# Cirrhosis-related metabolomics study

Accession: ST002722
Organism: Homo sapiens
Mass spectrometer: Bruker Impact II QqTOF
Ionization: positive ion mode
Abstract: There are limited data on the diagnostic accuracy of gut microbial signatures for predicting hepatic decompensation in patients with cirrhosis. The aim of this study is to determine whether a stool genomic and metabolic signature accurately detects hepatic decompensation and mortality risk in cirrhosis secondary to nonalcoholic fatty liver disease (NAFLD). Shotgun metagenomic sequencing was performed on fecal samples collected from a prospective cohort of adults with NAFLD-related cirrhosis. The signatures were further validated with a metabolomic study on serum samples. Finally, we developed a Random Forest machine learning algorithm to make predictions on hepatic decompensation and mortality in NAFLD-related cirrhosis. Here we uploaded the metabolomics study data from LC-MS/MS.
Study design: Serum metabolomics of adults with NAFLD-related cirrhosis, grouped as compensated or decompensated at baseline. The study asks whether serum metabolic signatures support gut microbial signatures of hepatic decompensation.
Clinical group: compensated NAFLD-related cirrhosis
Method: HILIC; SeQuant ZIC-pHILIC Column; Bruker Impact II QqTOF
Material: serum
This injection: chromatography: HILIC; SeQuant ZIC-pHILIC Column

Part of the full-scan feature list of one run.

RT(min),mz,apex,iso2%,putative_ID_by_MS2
2.04,902.621,3.2e3,-,
2.04,637.109,3.2e3,-,
2.04,617.763,3.2e3,-,
2.04,809.562,3.0e3,-,
2.04,651.123,2.9e3,-,
2.04,554.389,2.9e3,-,
2.04,646.783,2.9e3,-,
2.04,538.375,2.9e3,-,
2.04,736.006,2.8e3,-,
2.04,704.823,2.7e3,-,
2.04,917.629,2.6e3,-,
2.04,569.066,2.6e3,-,
2.09,604.423,9.5e3,-,
2.09,648.451,8.6e3,-,
2.09,516.370,8.3e3,-,
2.09,464.285,6.9e3,-,
2.09,692.480,6.8e3,34,
2.09,472.344,6.8e3,-,
2.09,478.301,5.4e3,-,
2.09,794.546,5.3e3,43,
2.09,370.280,4.8e3,-,
2.09,581.240,4.4e3,-,
2.09,838.577,3.8e3,-,
2.09,923.639,3.7e3,-,
2.09,751.522,3.7e3,80,
2.09,622.431,3.6e3,-,
2.09,450.269,3.3e3,-,
2.09,724.504,3.1e3,-,
2.09,661.127,2.9e3,-,
2.09,494.343,2.9e3,-,
2.09,816.563,2.8e3,-,
2.09,743.846,2.8e3,-,
2.09,680.807,2.7e3,-,
2.09,860.591,2.7e3,-,
2.09,810.560,2.6e3,-,
2.14,458.332,9.8e3,-,
2.14,502.358,9.5e3,-,C23H52NO10+
2.14,414.305,8.3e3,-,
2.14,546.383,8.1e3,-,
2.14,590.411,7.9e3,28,C27H60NO12+
2.14,634.437,6.7e3,-,
2.14,736.507,6.5e3,50,
2.14,309.228,6.0e3,-,
2.14,678.465,5.8e3,-,
2.14,780.537,4.7e3,62,
2.14,547.348,3.6e3,-,
2.14,824.574,3.5e3,-,
2.14,564.378,3.4e3,-,
2.14,744.519,3.2e3,-,
2.14,707.494,3.2e3,-,
2.14,729.172,3.1e3,-,
2.14,287.187,3.0e3,-,
2.14,754.521,2.9e3,-,
2.14,868.598,2.9e3,-,
2.14,436.254,2.8e3,-,
2.14,811.561,2.8e3,-,
2.14,695.150,2.8e3,-,
2.19,585.270,1.5e4,-,
2.19,444.316,1.3e4,-,
2.19,289.201,1.1e4,-,
2.19,303.217,1.1e4,-,
2.19,488.343,9.5e3,-,
2.19,532.368,8.5e3,-,C24H54NO11+
2.19,576.396,6.4e3,-,
2.19,271.190,5.9e3,-,C15H27O4+
2.19,285.207,5.1e3,-,
2.19,620.422,4.4e3,-,
2.19,445.282,4.4e3,-,
2.19,802.557,3.7e3,-,
2.19,766.529,3.3e3,97,
2.19,708.486,3.2e3,-,
2.19,831.576,3.2e3,-,
2.19,846.587,2.7e3,-,
2.19,798.551,2.7e3,-,
2.24,251.185,1.2e4,-,
2.24,400.290,1.1e4,-,
2.24,356.265,7.7e3,-,C16H38NO7+
2.24,462.306,6.0e3,-,
2.24,295.213,5.3e3,-,
2.24,722.496,5.0e3,-,
2.24,562.379,4.2e3,-,
2.24,339.239,4.1e3,-,
2.24,606.407,3.0e3,-,
2.29,275.186,3.7e5,2,C14H27O5+
2.29,257.175,1.5e5,2,C14H25O4+
2.29,292.212,2.1e4,-,
2.29,386.275,1.5e4,-,C17H40NO8+
2.29,342.249,1.3e4,-,C15H36NO7+
2.29,430.301,1.1e4,-,
2.29,474.327,8.1e3,-,
2.29,325.223,7.2e3,-,
2.29,518.352,5.9e3,-,
2.29,434.275,5.4e3,-,
2.29,228.195,3.6e3,-,
2.29,239.164,3.5e3,-,
2.29,744.513,3.4e3,-,
2.29,788.547,3.4e3,-,
2.29,759.530,3.3e3,-,
2.29,231.122,2.9e3,-,
2.29,774.540,2.6e3,-,
2.33,261.170,3.5e4,-,
2.33,243.159,1.5e4,-,
2.33,281.196,1.3e4,-,
2.33,237.169,1.0e4,-,
2.33,278.196,4.0e3,-,
2.33,530.355,3.8e3,-,
2.33,298.223,3.6e3,-,C13H32NO6+
2.33,273.170,3.5e3,-,
2.33,420.259,3.3e3,-,
2.33,504.337,3.2e3,-,
2.33,803.560,3.1e3,-,
2.33,221.152,2.6e3,-,
2.38,171.101,1.6e4,-,
2.38,189.112,1.1e4,-,
2.38,328.233,1.1e4,-,C14H34NO7+
2.38,372.259,9.6e3,-,C16H38NO8+
2.38,125.096,9.0e3,-,
2.38,416.285,8.2e3,-,C18H42NO9+
2.38,460.312,4.9e3,-,
2.38,574.384,4.0e3,-,
2.38,173.117,3.6e3,-,
2.38,730.510,3.4e3,-,
2.38,442.303,3.3e3,-,
2.38,547.219,3.1e3,-,
2.38,486.328,3.1e3,-,
2.43,247.154,2.0e5,2,C12H23O5+
2.43,229.143,1.9e5,2,C12H21O4+
2.43,267.180,1.9e4,-,
2.43,264.181,1.7e4,-,
2.43,193.143,9.6e3,-,
2.43,311.207,6.5e3,-,C14H31O7+
2.43,284.207,4.4e3,-,
2.43,516.341,3.5e3,-,
2.43,155.106,2.9e3,-,
2.48,223.154,1.7e4,-,C10H23O5+
2.48,591.318,1.2e4,-,
2.48,593.333,1.0e4,-,
2.48,197.117,4.8e3,-,
2.48,560.365,4.6e3,-,
2.48,472.312,4.6e3,-,
2.48,428.286,3.4e3,-,
2.48,402.269,3.2e3,-,
2.48,692.488,2.6e3,-,
2.53,233.138,6.0e4,-,C11H21O5+
2.53,215.127,3.6e4,-,C11H19O4+
2.53,461.274,1.1e4,-,
2.53,250.165,7.0e3,-,
2.53,443.264,6.7e3,-,
2.53,608.385,6.5e3,-,C26H58NO14+
2.53,314.218,6.3e3,-,
2.53,358.244,4.8e3,-,
2.53,652.412,4.4e3,-,
2.53,502.320,4.4e3,-,
2.53,458.296,4.3e3,-,
2.53,414.270,3.9e3,-,
2.53,315.218,3.7e3,-,
2.53,696.438,3.3e3,-,
2.53,546.348,2.9e3,-,
2.58,476.306,2.2e4,-,
2.58,517.331,1.9e4,12,
2.58,520.334,1.4e4,-,
2.58,564.359,7.7e3,-,C24H54NO13+
2.58,500.304,7.4e3,-,
2.58,999.599,4.9e3,29,
2.58,245.138,4.7e3,-,
2.58,297.191,4.4e3,-,
2.58,447.259,3.5e3,-,
2.58,129.055,3.2e3,-,
2.63,432.280,3.0e4,-,
2.63,253.164,1.3e4,-,
2.63,433.245,4.5e3,-,
2.63,270.191,4.4e3,-,C11H24O6 [M+NH4]+
2.63,230.084,3.7e3,-,
2.63,400.253,3.4e3,-,
2.63,356.228,3.2e3,-,C15H34NO8+
2.63,488.307,3.1e3,-,
2.68,388.254,3.8e4,-,C16H34O9 [M+NH4]+
2.68,201.112,2.9e4,-,C10H17O4+
2.68,219.122,2.6e4,-,C10H19O5+
2.68,195.087,2.1e4,-,
2.68,209.138,1.8e4,-,
2.68,179.127,8.0e3,-,
2.68,216.159,4.9e3,-,C11H22NO3+
2.68,442.162,4.2e3,-,
2.73,362.117,6.7e4,6,C17H19N3O4S [M+H]+
2.73,114.091,6.7e4,-,
2.73,344.228,3.5e4,-,C14H30O8 [M+NH4]+
2.73,300.202,2.7e4,-,C12H26O7 [M+NH4]+
2.73,283.175,2.0e4,-,
2.73,327.201,5.9e3,-,C14H30O8 [M+H]+
2.73,665.246,4.1e3,-,
2.73,269.175,3.5e3,-,
2.73,185.080,2.7e3,-,
2.78,287.185,9.5e3,-,
2.78,226.179,7.0e3,-,
2.78,244.190,6.1e3,-,C13H26NO3+
2.78,305.195,3.8e3,-,
2.83,187.096,2.5e5,1,C9H15O4+
2.83,169.085,8.4e4,-,C9H13O3+
2.83,239.149,5.8e4,-,
2.83,204.122,5.1e4,-,C9H18NO4+
2.83,123.080,4.4e4,-,C8H11O+
2.83,151.075,4.0e4,-,C9H11O2+
2.83,256.175,1.3e4,-,C10H22O6 [M+NH4]+
2.83,183.101,1.1e4,-,C10H15O3+
2.83,141.091,7.4e3,-,C8H13O2+
2.83,95.086,5.7e3,-,
2.83,315.134,5.4e3,-,
2.83,205.107,5.3e3,-,C9H17O5+
2.83,190.107,3.7e3,-,
2.83,105.070,3.7e3,-,
2.88,273.170,1.1e5,-,C14H25O5+
2.88,291.180,5.1e4,-,C14H27O6+
2.88,255.159,3.1e4,-,
2.88,271.154,7.4e3,-,
2.88,158.117,4.8e3,-,C8H16NO2+
2.88,289.165,4.1e3,-,
2.88,598.380,4.0e3,-,
2.93,308.207,8.8e3,-,
2.93,378.112,7.8e3,-,
2.93,331.129,6.5e3,-,
2.93,446.260,3.1e3,-,
2.98,195.122,1.2e5,2,
2.98,165.111,1.1e4,-,
2.98,133.085,5.4e3,-,
2.98,212.149,5.2e3,-,
2.98,89.060,4.6e3,-,
2.98,402.234,2.6e3,-,
3.02,259.154,2.0e4,-,C13H23O5+
3.02,173.080,1.7e4,-,
3.02,241.144,7.8e3,-,
3.02,155.070,6.6e3,-,
3.02,184.133,5.9e3,-,C10H18NO2+
3.02,277.164,5.9e3,-,C13H25O6+
3.02,202.143,4.1e3,-,C10H20NO3+
3.12,144.102,1.1e4,-,C7H14NO2+
3.12,159.065,3.6e3,-,
3.17,245.138,3.0e4,-,C12H21O5+
3.22,227.128,3.1e4,-,
3.22,243.123,3.2e3,-,
3.42,151.096,6.2e4,-,
3.42,185.128,3.3e4,-,
3.42,89.060,7.5e3,-,
3.42,168.123,6.9e3,-,
3.42,126.091,3.4e3,-,
3.47,448.306,5.0e3,-,
3.47,333.145,3.3e3,-,
3.51,178.089,3.4e3,-,
3.56,100.076,4.6e5,-,C5H10NO+
3.56,199.144,4.3e4,-,
3.86,171.101,4.6e3,-,
3.86,232.154,4.1e3,-,
3.86,190.086,3.1e3,-,
3.86,812.566,2.6e3,-,
3.91,227.127,3.8e4,-,
3.91,245.138,3.3e4,-,C12H21O5+
3.91,263.149,1.0e4,-,C12H23O6+
3.91,243.123,6.1e3,-,
3.91,584.263,5.3e3,-,
3.91,153.091,4.3e3,-,
3.91,137.059,4.2e3,-,
3.91,471.176,4.0e3,-,
3.91,159.065,3.9e3,-,
3.91,225.112,3.0e3,-,
3.91,248.149,2.8e3,-,
3.96,181.071,5.7e5,1,
3.96,231.122,2.5e4,-,C11H19O5+
3.96,665.246,1.2e4,16,
3.96,203.127,5.0e3,-,
3.96,273.170,4.3e3,-,
3.96,114.066,3.8e3,-,
3.96,220.154,3.7e3,-,
3.96,138.066,3.5e3,-,
3.96,583.254,3.4e3,-,
3.96,443.145,3.1e3,-,
3.96,198.098,2.8e3,-,
4.01,450.321,5.8e4,6,C26H44NO5+
4.01,213.112,1.8e4,-,C11H17O4+
4.01,467.348,1.8e4,7,C26H47N2O5+
4.01,432.311,1.6e4,10,C26H42NO4+
4.01,234.133,6.4e3,-,C10H20NO5+
4.01,195.101,4.0e3,-,C11H15O3+
4.01,414.300,4.0e3,-,C26H40NO3+
4.01,177.091,3.2e3,-,
4.01,416.315,2.7e3,-,
4.06,217.107,2.4e4,-,
4.06,199.096,2.3e4,-,
4.06,362.117,6.6e3,-,
4.06,118.086,5.2e3,-,
4.06,170.117,5.1e3,-,
4.06,214.053,2.7e3,-,
4.16,899.633,2.5e4,25,C52H87N2O10+
4.21,916.658,4.1e3,-,
4.26,346.122,5.3e4,6,
4.26,198.058,4.2e4,5,C9H12NO2S+
4.26,155.081,2.0e4,-,
4.26,750.431,4.3e3,-,
4.26,149.070,2.6e3,-,
4.31,128.070,1.0e4,-,
4.31,965.611,8.9e3,23,
4.31,109.076,3.7e3,-,
4.41,150.058,1.1e4,-,
4.41,86.060,7.0e3,-,
4.41,969.653,5.2e3,-,
4.41,971.667,4.1e3,-,
4.41,703.576,4.0e3,-,
4.41,402.234,2.9e3,-,
4.46,520.340,6.3e4,-,
4.46,524.371,3.8e4,6,
4.46,522.355,3.5e4,-,
4.46,153.065,8.8e3,-,
4.46,544.340,7.5e3,-,
4.46,945.656,5.7e3,-,
4.46,546.356,3.6e3,-,
4.51,496.340,8.6e4,6,
4.56,533.326,2.0e4,12,C26H49N2O7S+
4.56,494.325,3.6e3,-,
4.56,358.208,3.0e3,-,
4.61,466.316,2.7e3,-,
4.65,123.055,7.6e3,-,C6H6N2O [M+H]+
4.65,189.111,3.3e3,-,
4.70,171.101,2.6e3,-,
4.75,314.180,3.3e3,-,
4.80,597.288,4.1e3,24,
4.80,149.059,3.3e3,-,
4.80,649.251,2.7e3,-,
4.85,203.091,3.1e4,-,
4.85,185.080,2.5e4,-,C9H13O4+
4.85,220.118,1.4e4,-,C9H18NO5+
4.85,448.306,5.0e3,-,
4.85,633.255,3.9e3,-,
4.85,167.069,3.4e3,-,
5.04,547.305,8.0e3,13,
5.09,173.116,3.9e3,-,
5.09,301.118,3.1e3,-,
5.14,155.106,5.2e3,-,
5.14,253.128,4.6e3,-,
5.29,450.321,5.0e4,6,
5.29,180.065,1.6e4,-,C9H10NO3+
5.29,467.348,1.5e4,-,C26H47N2O5+
5.29,105.034,1.0e4,-,
5.34,899.633,4.4e4,21,C52H87N2O10+
5.34,432.311,1.2e4,-,
5.34,750.432,8.7e3,20,
5.34,916.659,6.8e3,21,C52H90N3O10+
5.39,414.301,3.4e3,-,
5.49,243.134,8.1e3,-,C11H19N2O4+
5.49,821.568,2.7e3,-,
5.49,850.586,2.7e3,-,
5.49,806.562,2.6e3,-,
5.54,346.122,3.7e4,-,
5.54,198.058,3.3e4,-,
5.54,209.102,6.0e3,-,
5.54,782.558,3.5e3,-,
5.54,809.562,3.0e3,-,
5.54,348.121,2.6e3,-,
5.54,760.530,2.6e3,-,
5.54,862.596,2.6e3,-,
5.59,214.089,1.3e4,-,C10H16NO2S+
5.59,945.652,7.4e3,27,
5.59,151.098,6.6e3,-,
5.59,971.666,4.3e3,-,
5.59,970.660,2.8e3,-,
5.64,524.371,6.3e4,-,LPC 18:0; C26H54NO7P [M+H]+
5.64,523.359,2.2e4,-,
5.64,544.340,9.6e3,-,
5.64,130.049,2.8e3,-,
5.64,608.312,2.8e3,-,C24H50NO16+
5.69,496.340,2.7e5,5,
5.69,520.340,1.3e5,-,
5.69,466.316,7.8e4,10,
5.69,483.343,5.8e4,7,C26H47N2O6+
5.69,961.648,3.7e4,23,
5.69,948.651,3.3e4,21,
5.69,985.646,2.4e4,-,
5.69,987.659,1.5e4,-,
5.69,989.675,1.3e4,100,
5.69,448.306,4.5e3,-,
5.69,518.325,3.5e3,-,
5.69,430.294,3.4e3,-,
5.69,944.605,2.6e3,-,
5.74,478.293,2.0e4,-,C23H45NO7P+
5.74,494.324,1.1e4,-,
5.74,480.308,9.7e3,-,
5.74,546.355,4.7e3,-,
5.74,502.293,3.5e3,-,
5.74,586.360,3.0e3,-,
5.79,512.335,8.8e3,7,
5.79,454.293,4.7e3,-,LPE 16:0; C21H44NO7P [M+H]+
5.84,482.324,5.1e3,-,
5.89,522.355,6.9e4,-,
5.89,525.375,1.9e4,-,
5.89,646.416,6.0e3,-,
5.89,73.065,3.7e3,-,
5.89,782.569,2.9e3,-,
5.89,701.559,2.7e3,-,
5.93,167.056,2.8e4,-,C6H7N4O2+
5.93,176.073,6.0e3,-,
5.98,116.071,2.8e3,-,
5.98,510.355,2.8e3,-,
